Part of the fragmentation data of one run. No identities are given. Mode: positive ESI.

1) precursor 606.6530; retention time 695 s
(606.6552,100)
(323.3297,11)
(296.3299,9)
(352.3937,6)
(267.2725,6)
(604.4688,4)
(356.4018,3)
(284.3352,3)
(282.3104,3)
(95.0886,2)
(328.3557,2)
(340.3943,2)
(604.6354,2)
(249.1256,2)

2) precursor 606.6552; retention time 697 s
(606.6524,100)
(328.3560,8)
(323.3291,7)
(590.6591,6)
(267.2626,5)
(352.3911,5)
(310.3455,4)
(604.6617,4)
(296.3435,3)
(329.3540,3)
(284.3306,3)
(604.6209,3)
(356.3976,3)
(340.3723,2)

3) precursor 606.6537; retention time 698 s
(606.6514,100)
(352.3984,7)
(267.2622,6)
(604.6393,5)
(296.3307,5)
(323.3291,5)
(604.6790,4)
(282.3112,4)
(590.6369,3)
(324.3341,3)
(328.3541,3)
(354.3776,3)
(356.3840,2)
(329.3656,2)

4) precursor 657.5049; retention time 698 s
(379.2857,100)
(407.3141,90)
(657.5006,72)
(408.3130,34)
(380.2832,27)
(95.0504,13)
(545.4557,8)
(523.4668,6)
(211.2036,5)
(239.2312,4)
(408.2690,4)
(524.4700,4)
(381.2923,3)
(95.0756,3)

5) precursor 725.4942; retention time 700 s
(657.5085,100)
(379.2807,69)
(407.3153,52)
(658.5095,37)
(659.5065,13)
(408.3220,13)
(95.0487,12)
(380.2841,10)
(685.4390,9)
(686.4359,4)
(545.4387,4)
(660.5112,4)
(211.2058,4)
(95.0884,4)

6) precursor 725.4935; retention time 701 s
(657.5054,100)
(407.3147,83)
(658.5151,63)
(379.2852,54)
(380.2832,22)
(408.3198,19)
(95.0499,9)
(659.5095,7)
(685.4362,5)
(545.4530,5)
(211.2047,4)
(686.4368,4)
(409.3204,4)
(239.2346,3)

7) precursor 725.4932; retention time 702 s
(657.5051,100)
(379.2821,76)
(407.3147,58)
(658.5086,55)
(95.0501,20)
(408.3189,15)
(380.2837,13)
(685.4553,9)
(659.5148,9)
(545.4479,6)
(239.2347,6)
(523.4573,6)
(211.2073,5)
(409.3255,4)

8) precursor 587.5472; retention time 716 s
(587.5425,100)
(284.3282,14)
(282.3177,14)
(356.3767,12)
(500.3563,11)
(95.0855,11)
(336.0827,10)

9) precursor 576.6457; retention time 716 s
(300.3264,100)
(295.3018,60)
(576.6459,59)
(326.3810,40)
(271.3246,38)
(270.3148,34)
(300.2987,34)
(197.1882,30)
(323.3171,28)
(265.0652,27)
(560.5963,24)
(324.3433,23)
(474.4300,22)
(328.3554,22)

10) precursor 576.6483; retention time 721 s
(300.3253,100)
(326.3742,42)
(270.3122,36)
(268.2985,29)
(284.3347,28)
(295.3046,26)
(267.2634,20)
(324.3688,16)
(338.3753,16)
(562.6147,16)
(354.3766,14)
(318.3085,13)
(140.1460,13)
(300.2702,13)

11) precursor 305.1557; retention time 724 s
(305.1571,100)
(303.3049,8)
(212.2405,6)
(303.1768,5)
(233.9017,5)
(192.0846,4)

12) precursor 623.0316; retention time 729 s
(623.0305,100)
(540.0059,94)
(620.7039,78)
(477.9879,30)
(558.0153,25)
(475.9905,25)
(393.9714,19)
(413.9729,18)
(415.9715,17)
(289.9423,13)
(541.0027,12)
(455.9863,11)
(351.9569,9)
(331.9510,9)

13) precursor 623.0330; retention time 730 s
(623.0316,100)
(540.0068,86)
(620.7075,57)
(477.9865,39)
(558.0194,26)
(393.9718,25)
(475.9885,20)
(455.9883,17)
(331.9507,13)
(413.9775,13)
(415.9761,11)
(351.9584,11)
(541.0084,10)
(291.9411,9)

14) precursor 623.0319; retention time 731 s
(540.0045,100)
(623.0331,82)
(477.9896,38)
(620.7062,34)
(558.0125,28)
(393.9709,20)
(455.9837,20)
(475.9920,19)
(415.9719,17)
(413.9767,12)
(541.0035,12)
(331.9569,11)
(351.9578,9)
(289.9438,7)

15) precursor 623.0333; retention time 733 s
(540.0064,100)
(623.0328,93)
(477.9898,40)
(558.0192,34)
(393.9676,27)
(475.9952,27)
(620.7084,26)
(455.9857,19)
(413.9771,15)
(415.9733,14)
(351.9597,14)
(226.9518,10)
(457.9780,9)
(353.9547,9)

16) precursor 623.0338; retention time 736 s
(623.0330,100)
(540.0056,89)
(477.9905,40)
(558.0187,35)
(475.9932,24)
(393.9723,21)
(413.9803,21)
(455.9832,17)
(331.9498,12)
(541.0104,10)
(620.7076,10)
(415.9771,10)
(351.9619,8)
(226.9498,7)

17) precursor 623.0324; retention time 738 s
(540.0043,100)
(623.0307,91)
(477.9900,44)
(558.0153,34)
(393.9719,26)
(475.9939,24)
(413.9762,17)
(415.9690,16)
(455.9871,13)
(541.0087,12)
(331.9536,11)
(289.9438,9)
(351.9606,8)
(353.9524,8)

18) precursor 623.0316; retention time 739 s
(540.0058,100)
(623.0322,93)
(477.9874,38)
(558.0190,31)
(475.9948,27)
(455.9857,23)
(393.9710,21)
(413.9776,15)
(331.9532,14)
(415.9692,13)
(541.0082,11)
(289.9403,9)
(351.9607,8)
(457.9815,8)

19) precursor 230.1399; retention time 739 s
(230.1379,100)
(148.0887,36)
(124.0859,28)
(107.0624,15)
(172.0886,12)
(189.1194,11)
(125.0914,7)
(149.0891,6)
(190.1111,6)
(145.0704,4)
(120.0582,3)
(191.1261,3)
(150.0672,3)
(134.9393,3)

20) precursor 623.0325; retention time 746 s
(540.0057,100)
(623.0326,90)
(477.9890,39)
(558.0164,35)
(393.9713,28)
(475.9945,25)
(455.9854,19)
(413.9756,18)
(415.9741,15)
(331.9534,14)
(541.0100,12)
(351.9611,11)
(289.9424,8)
(457.9838,6)

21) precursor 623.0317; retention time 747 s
(623.0322,100)
(540.0056,99)
(477.9883,39)
(558.0159,33)
(393.9698,24)
(475.9944,23)
(455.9887,21)
(413.9757,15)
(415.9710,14)
(541.0085,13)
(331.9550,12)
(351.9607,11)
(289.9417,7)
(457.9866,7)

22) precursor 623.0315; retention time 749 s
(623.0330,100)
(540.0053,92)
(477.9886,32)
(558.0184,29)
(393.9694,19)
(475.9934,19)
(455.9871,17)
(415.9720,12)
(331.9534,12)
(413.9752,10)
(541.0115,9)
(351.9592,8)
(457.9837,5)
(289.9434,5)

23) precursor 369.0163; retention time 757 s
(250.9370,100)
(157.0000,58)
(271.9345,41)
(252.8339,35)
(299.9968,35)
(247.9286,34)
(126.0288,33)
(279.3480,33)
(202.1076,32)
(360.9831,30)
(253.9080,29)
(276.8213,29)
(175.0242,28)
(246.9195,28)

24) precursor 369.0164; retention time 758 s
(124.0877,100)
(271.9381,63)
(290.9866,49)
(357.2365,48)
(329.9608,46)
(335.1712,44)
(342.9403,44)
(266.9107,44)
(319.0008,41)
(101.0277,40)
(355.9506,39)
(270.9722,37)
(295.8982,37)
(138.9923,36)

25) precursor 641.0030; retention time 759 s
(602.0283,100)
(622.0320,21)
(603.0334,15)
(641.0046,10)
(556.7799,8)
(393.9626,8)
(518.0146,7)
(366.1381,7)
(556.4258,7)
(351.9803,7)
(373.9649,7)
(169.0008,7)
(475.9966,7)
(535.9257,7)

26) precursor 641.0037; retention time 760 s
(602.0231,100)
(640.9990,17)
(622.0348,14)
(603.0052,14)
(582.0107,11)
(546.3867,9)
(518.0248,7)
(561.9972,7)
(498.1839,7)
(455.9937,7)
(233.9338,7)
(269.9940,6)
(618.7634,6)
(268.9492,6)

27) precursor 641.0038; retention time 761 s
(602.0242,100)
(603.0181,13)
(641.0109,13)
(622.0170,12)
(261.9303,7)
(582.0099,7)
(539.9987,6)
(393.2542,6)
(629.1021,6)
(136.0811,5)
(252.9418,5)
(393.9678,5)
(266.9194,5)
(602.7117,5)

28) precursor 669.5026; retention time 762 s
(622.0306,100)
(602.0176,30)
(623.0436,18)
(540.0029,9)
(603.0236,8)
(641.0035,5)
(299.9945,4)
(582.0197,4)
(520.0137,4)
(351.8894,4)
(624.0287,3)
(537.7476,3)
(542.0186,3)
(507.7296,3)

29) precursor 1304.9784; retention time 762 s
(701.9587,100)
(622.0320,38)
(703.9604,28)
(702.9710,22)
(1304.9823,20)
(683.9544,19)
(266.9052,8)
(713.9469,6)
(705.9839,6)
(704.9651,6)
(210.9204,5)
(851.9091,5)
(1191.2523,5)
(685.9658,5)

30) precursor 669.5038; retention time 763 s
(622.0278,100)
(602.0231,29)
(623.0319,19)
(540.0131,12)
(582.0165,9)
(648.9886,8)
(641.0118,6)
(477.9877,6)
(541.0096,5)
(266.9092,4)
(603.0260,4)
(545.3536,4)
(415.9688,4)
(590.7968,4)

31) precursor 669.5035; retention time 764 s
(622.0290,100)
(602.0293,28)
(623.0286,25)
(541.0189,8)
(540.0009,7)
(250.9401,5)
(641.0012,5)
(603.0297,5)
(393.8292,5)
(657.9705,4)
(212.9724,4)
(455.6715,4)
(623.5535,4)
(373.9696,4)

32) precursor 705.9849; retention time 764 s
(644.0134,100)
(705.9755,52)
(622.0331,32)
(602.0201,23)
(685.9799,12)
(646.0112,12)
(645.0218,12)
(232.9358,9)
(603.0261,9)
(134.9667,7)
(664.1393,7)
(244.0877,6)
(529.9719,6)
(207.0133,6)

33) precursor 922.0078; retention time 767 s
(922.0092,100)
(622.0267,26)
(705.9837,10)
(301.1361,9)
(766.2228,9)
(723.9904,8)
(483.1360,8)
(305.2302,7)
(644.8755,7)
(311.7961,7)
(707.0002,7)
(140.0665,6)
(239.0975,6)
(304.2533,6)

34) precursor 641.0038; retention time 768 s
(602.0235,100)
(603.0277,21)
(641.0063,12)
(540.0059,7)
(622.0320,7)
(582.0120,4)
(637.9733,4)
(214.9244,3)
(517.9954,3)
(604.0017,3)
(455.9829,3)
(383.9660,3)
(477.9908,3)
(519.3742,2)

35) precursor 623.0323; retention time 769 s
(540.0056,100)
(623.0322,90)
(477.9882,40)
(558.0165,34)
(475.9939,25)
(393.9706,23)
(455.9881,22)
(413.9769,15)
(415.9722,13)
(541.0091,12)
(331.9531,11)
(351.9596,9)
(289.9428,7)
(353.9567,6)

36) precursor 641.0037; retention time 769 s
(602.0237,100)
(603.0303,14)
(641.0008,12)
(622.0239,12)
(540.0078,8)
(582.0153,7)
(562.0161,5)
(517.9968,5)
(604.0265,4)
(393.9728,4)
(100.0010,3)
(436.8749,3)
(477.9886,3)
(582.7169,3)

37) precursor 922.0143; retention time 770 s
(922.0110,100)
(622.0350,22)
(582.0200,8)
(459.3821,7)
(775.5955,7)
(690.5659,7)
(623.0558,6)
(644.0157,6)
(362.9524,6)
(322.0395,6)
(705.9990,5)
(465.8140,5)
(466.1415,5)
(382.9000,5)

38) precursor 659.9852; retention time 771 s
(602.0258,100)
(657.9754,14)
(622.0325,13)
(540.0137,13)
(641.0027,12)
(518.0086,10)
(551.3341,8)
(311.8954,8)
(639.9832,7)
(122.9941,7)
(282.9382,7)
(600.0067,7)
(522.9885,7)
(590.8435,7)

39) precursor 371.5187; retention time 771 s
(247.9305,100)
(355.9562,99)
(313.9506,80)
(309.9554,80)
(289.9515,63)
(228.8957,56)
(351.9626,54)
(245.9355,47)
(331.9500,47)
(269.9380,44)
(311.9462,43)
(265.9456,43)
(297.9921,42)
(329.9663,41)

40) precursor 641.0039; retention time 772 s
(602.0239,100)
(641.0072,16)
(603.0299,13)
(582.0355,5)
(518.0002,4)
(622.0345,4)
(455.9809,4)
(540.0068,4)
(637.9711,3)
(601.9399,3)
(623.0356,3)
(254.9263,2)
(459.9677,2)
(307.9902,2)

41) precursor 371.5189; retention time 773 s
(120.9768,100)
(157.0001,92)
(308.9991,62)
(308.0075,51)
(340.0002,49)
(270.9747,47)
(248.9727,46)
(267.9460,44)
(328.9927,42)
(355.9564,41)

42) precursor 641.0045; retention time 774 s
(602.0204,100)
(603.0286,14)
(641.0070,12)
(582.0160,9)
(539.9987,6)
(621.0026,4)
(617.9636,3)
(520.0013,3)
(518.0112,3)
(622.0395,3)
(637.9655,3)
(310.9944,3)
(502.1514,3)
(447.1103,2)

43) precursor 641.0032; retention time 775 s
(602.0203,100)
(603.0320,12)
(640.9992,11)
(582.0214,6)
(540.0129,6)
(331.9508,4)
(604.0277,4)
(518.0043,4)
(519.9952,4)
(630.9955,3)
(561.9941,3)
(477.9934,3)
(622.0305,3)
(319.9867,3)

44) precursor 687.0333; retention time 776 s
(602.0229,100)
(540.0086,73)
(622.0397,22)
(519.9962,12)
(648.9957,12)
(540.9999,12)
(675.9371,11)
(477.9869,11)
(638.9794,11)
(649.9808,9)
(603.0071,9)
(582.0300,8)
(603.0381,8)
(517.9986,8)

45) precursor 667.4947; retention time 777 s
(622.0297,100)
(602.0234,26)
(648.9858,10)
(623.0248,9)
(540.0035,8)
(603.0131,6)
(641.0067,6)
(455.9951,5)
(541.0215,4)
(624.0312,4)
(621.9631,4)
(413.9840,4)
(494.0021,4)
(582.3186,4)

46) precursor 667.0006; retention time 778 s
(622.0289,100)
(602.0283,48)
(540.0062,15)
(623.0394,12)
(603.0210,9)
(648.9999,7)
(641.5092,4)
(638.9865,4)
(339.2207,4)
(522.7346,4)
(495.2470,3)
(437.0014,3)
(637.6702,3)
(601.9434,3)

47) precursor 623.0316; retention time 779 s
(540.0060,100)
(623.0322,91)
(477.9892,35)
(558.0159,34)
(393.9698,24)
(475.9927,23)
(455.9865,18)
(415.9720,15)
(413.9757,14)
(541.0099,12)
(331.9532,11)
(351.9607,9)
(289.9434,7)
(457.9822,6)

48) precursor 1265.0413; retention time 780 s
(644.0137,100)
(622.0270,45)
(645.0103,13)
(586.3555,5)
(578.3762,5)
(548.7804,5)
(623.0369,5)
(647.0001,5)
(873.4468,5)
(256.9985,4)
(640.6797,4)
(1152.6326,4)
(779.8457,4)

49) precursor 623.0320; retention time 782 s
(540.0058,100)
(623.0312,94)
(477.9886,40)
(558.0165,33)
(475.9937,23)
(393.9706,23)
(455.9878,21)
(413.9766,14)
(415.9721,14)
(331.9528,13)
(541.0078,12)
(351.9592,9)
(289.9445,7)
(457.9828,6)

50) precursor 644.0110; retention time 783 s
(602.0193,100)
(644.0072,89)
(582.0234,15)
(477.9970,15)
(622.0275,14)
(562.0066,11)
(541.9934,11)
(603.0248,11)
(331.0067,10)
(539.9858,10)
(300.9765,9)
(640.9955,8)
(639.9656,8)
(518.0034,8)

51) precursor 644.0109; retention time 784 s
(602.0204,100)
(644.0098,76)
(637.9637,15)
(562.0120,12)
(603.0268,10)
(582.0250,10)
(455.9843,9)
(393.9675,9)
(521.9959,9)
(541.9970,9)
(414.9618,9)
(540.0027,9)
(563.0137,8)
(520.9960,7)

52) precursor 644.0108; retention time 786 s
(602.0281,100)
(644.0079,67)
(582.0165,17)
(603.0228,11)
(637.9661,9)
(393.9709,7)
(518.0137,7)
(604.0322,7)
(622.0303,7)
(639.9642,7)
(168.0090,6)
(583.0434,6)
(563.0137,6)
(540.0073,6)

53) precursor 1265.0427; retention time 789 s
(644.0129,100)
(645.0142,17)
(622.0379,16)
(646.0416,7)
(749.1019,7)
(326.2173,6)
(623.8731,5)
(621.2540,5)

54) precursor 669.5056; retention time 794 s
(622.0281,100)
(602.0211,26)
(539.9966,10)
(623.0292,9)
(641.0197,8)
(624.0178,7)
(522.7179,6)
(611.0733,5)
(643.5123,5)
(648.9752,4)
(338.9081,4)
(582.0067,4)
(659.9724,4)
(563.9837,4)

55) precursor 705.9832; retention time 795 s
(644.0099,100)
(705.9839,58)
(602.0336,45)
(622.0338,14)
(686.0018,14)
(645.0211,14)
(685.9753,11)
(582.0591,9)
(603.0419,8)
(539.9970,7)
(581.9976,7)
(435.8792,6)
(657.9859,6)
(637.9763,6)

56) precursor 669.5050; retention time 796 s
(622.0261,100)
(602.0256,36)
(540.0031,19)
(623.0369,14)
(601.9871,14)
(603.0234,13)
(582.0169,10)
(360.0169,8)
(291.9465,8)
(648.9979,6)
(500.0019,6)
(622.9865,6)
(628.9784,5)
(650.4566,5)

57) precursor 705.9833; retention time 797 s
(644.0119,100)
(705.9805,62)
(602.0269,49)
(645.0101,18)
(582.0070,13)
(685.9795,8)
(622.0186,8)
(601.9764,8)
(473.9370,6)
(384.0707,6)
(603.0197,6)
(703.9670,5)
(345.1961,5)
(514.0859,5)

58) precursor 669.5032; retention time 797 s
(622.0248,100)
(602.0206,24)
(603.0358,11)
(539.9696,10)
(623.0461,9)
(541.0230,9)
(582.0331,7)
(640.9938,7)
(648.9877,7)
(520.0143,7)
(378.0107,7)
(347.1476,6)
(622.9543,5)
(539.9183,5)

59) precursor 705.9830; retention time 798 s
(644.0102,100)
(705.9767,73)
(602.0188,59)
(645.0217,17)
(603.0336,12)
(622.0330,11)
(455.9825,10)
(637.9777,10)
(646.0146,9)
(643.9390,9)
(685.9785,9)
(593.9049,8)
(667.1909,7)
(537.9928,6)

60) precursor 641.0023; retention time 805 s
(602.0252,100)
(641.0030,15)
(517.9969,7)
(540.0042,7)
(603.0299,6)
(602.9850,6)
(630.9832,5)
(604.0215,4)
(330.0051,4)
(332.9267,4)
(537.9966,4)
(518.0330,4)
(371.9531,4)
(393.9631,4)

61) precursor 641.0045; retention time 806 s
(602.0233,100)
(603.0286,22)
(604.0250,8)
(477.9883,6)
(207.9886,4)
(270.9904,4)
(455.9848,4)
(520.0151,4)
(539.0141,3)
(300.9874,3)
(433.9714,3)
(575.9610,3)
(381.1830,3)
(408.7871,3)

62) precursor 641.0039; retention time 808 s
(602.0217,100)
(603.0340,14)
(540.0056,12)
(562.0036,12)
(637.9589,11)
(604.0342,8)
(582.0251,8)
(619.9669,6)
(517.9935,6)
(538.0096,5)
(622.0160,5)
(337.2133,5)
(447.1107,5)
(541.9901,4)

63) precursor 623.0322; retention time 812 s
(540.0059,100)
(623.0323,93)
(477.9893,37)
(558.0170,34)
(475.9937,26)
(393.9709,22)
(455.9865,21)
(413.9762,13)
(415.9722,13)
(541.0085,12)
(331.9529,10)
(351.9603,9)
(289.9444,7)
(457.9839,7)

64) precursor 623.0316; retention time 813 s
(540.0067,100)
(623.0325,85)
(477.9900,36)
(558.0175,34)
(393.9704,23)
(475.9927,22)
(455.9876,19)
(413.9768,16)
(415.9727,15)
(541.0070,12)
(331.9537,12)
(351.9595,9)
(289.9440,6)
(457.9838,6)

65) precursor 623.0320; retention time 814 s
(540.0049,100)
(623.0313,96)
(477.9890,40)
(558.0162,33)
(393.9700,24)
(475.9928,20)
(455.9873,20)
(413.9764,14)
(415.9710,13)
(541.0081,12)
(331.9528,11)
(289.9426,8)
(351.9588,8)
(457.9844,7)

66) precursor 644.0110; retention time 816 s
(602.0259,100)
(644.0152,90)
(540.0162,18)
(518.0071,16)
(562.0019,15)
(582.0212,14)
(603.0258,11)
(245.9312,9)
(393.9683,8)
(637.9711,7)
(537.9805,6)
(270.9852,6)
(641.0263,6)
(597.9816,6)

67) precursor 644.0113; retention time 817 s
(644.0112,100)
(602.0195,52)
(603.0353,11)
(582.0048,8)
(204.9737,6)
(562.0225,6)
(539.9908,6)
(538.0096,5)
(101.0025,5)
(351.9634,5)
(519.0107,5)
(120.9810,5)
(248.9755,4)
(520.0041,4)

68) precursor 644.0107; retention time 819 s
(644.0124,100)
(602.0215,91)
(603.0242,25)
(639.9624,14)
(582.0227,13)
(435.9866,11)
(520.0020,8)
(604.0334,8)
(518.0031,7)
(270.0077,7)
(189.0504,6)
(583.0294,5)
(163.0091,5)
(310.9403,5)

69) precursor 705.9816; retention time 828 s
(644.0110,100)
(602.0213,86)
(705.9830,84)
(645.0098,25)
(685.9804,18)
(622.0266,15)
(435.9809,11)
(582.0178,10)
(603.0281,8)
(263.9077,6)
(677.9810,6)
(120.9814,5)
(619.9568,5)
(286.8343,5)

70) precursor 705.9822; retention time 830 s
(644.0099,100)
(602.0250,56)
(705.9835,53)
(645.0181,26)
(603.0275,11)
(685.9660,11)
(138.9966,7)
(659.9876,7)
(622.0033,6)
(579.9713,6)
(657.9692,6)
(520.7859,6)
(582.0242,6)
(225.1090,6)

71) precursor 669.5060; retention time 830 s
(622.0287,100)
(602.0311,28)
(640.9979,10)
(623.0258,10)
(621.9667,9)
(412.9980,7)
(519.9870,7)
(582.0306,6)
(603.0273,6)
(319.1888,6)
(353.9630,6)
(540.0103,5)
(640.9136,5)
(614.4324,5)

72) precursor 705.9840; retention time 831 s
(644.0109,100)
(602.0186,44)
(705.9845,43)
(582.0023,12)
(645.0162,10)
(603.0092,8)
(622.0135,7)
(337.2021,6)
(265.0579,6)
(622.0638,6)
(518.0219,5)
(685.9072,5)
(540.0024,5)
(623.0037,5)

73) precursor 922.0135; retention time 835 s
(922.0187,100)
(622.0283,10)
(447.8357,7)
(705.9864,7)
(696.0198,7)
(508.3676,6)
(331.1890,6)
(677.9694,6)
(274.9149,6)
(260.9219,6)
(583.1493,5)

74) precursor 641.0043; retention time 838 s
(602.0199,100)
(603.0239,29)
(582.0197,9)
(538.0145,8)
(601.8452,6)
(604.0190,6)
(637.9803,6)
(393.9763,5)
(446.9150,5)
(517.9993,5)
(478.0037,5)
(329.9545,5)
(293.0288,4)
(602.9611,4)

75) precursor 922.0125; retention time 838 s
(922.0128,100)
(622.0245,15)
(434.8558,7)
(174.0115,6)
(822.9965,6)
(644.0081,6)

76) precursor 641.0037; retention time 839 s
(602.0224,100)
(603.0242,19)
(518.0010,8)
(582.0117,6)
(641.0002,5)
(637.9690,4)
(373.9619,4)
(460.0699,4)
(594.8761,4)
(351.9616,4)
(520.0142,3)
(393.9547,3)
(604.0227,3)
(624.0367,3)

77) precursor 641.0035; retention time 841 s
(602.0251,100)
(641.0012,25)
(582.0170,14)
(603.0190,13)
(540.0015,11)
(538.0107,8)
(455.9926,7)
(477.9951,4)
(352.9528,4)
(362.7912,4)
(518.0039,4)
(123.9932,4)
(619.9567,4)
(619.0081,4)

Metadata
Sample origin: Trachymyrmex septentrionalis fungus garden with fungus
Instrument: maXis
Material: fungus garden
Method: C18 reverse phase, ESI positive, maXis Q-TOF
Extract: dichloromethane-methanol 2:1
Strain: JKS1884
Title: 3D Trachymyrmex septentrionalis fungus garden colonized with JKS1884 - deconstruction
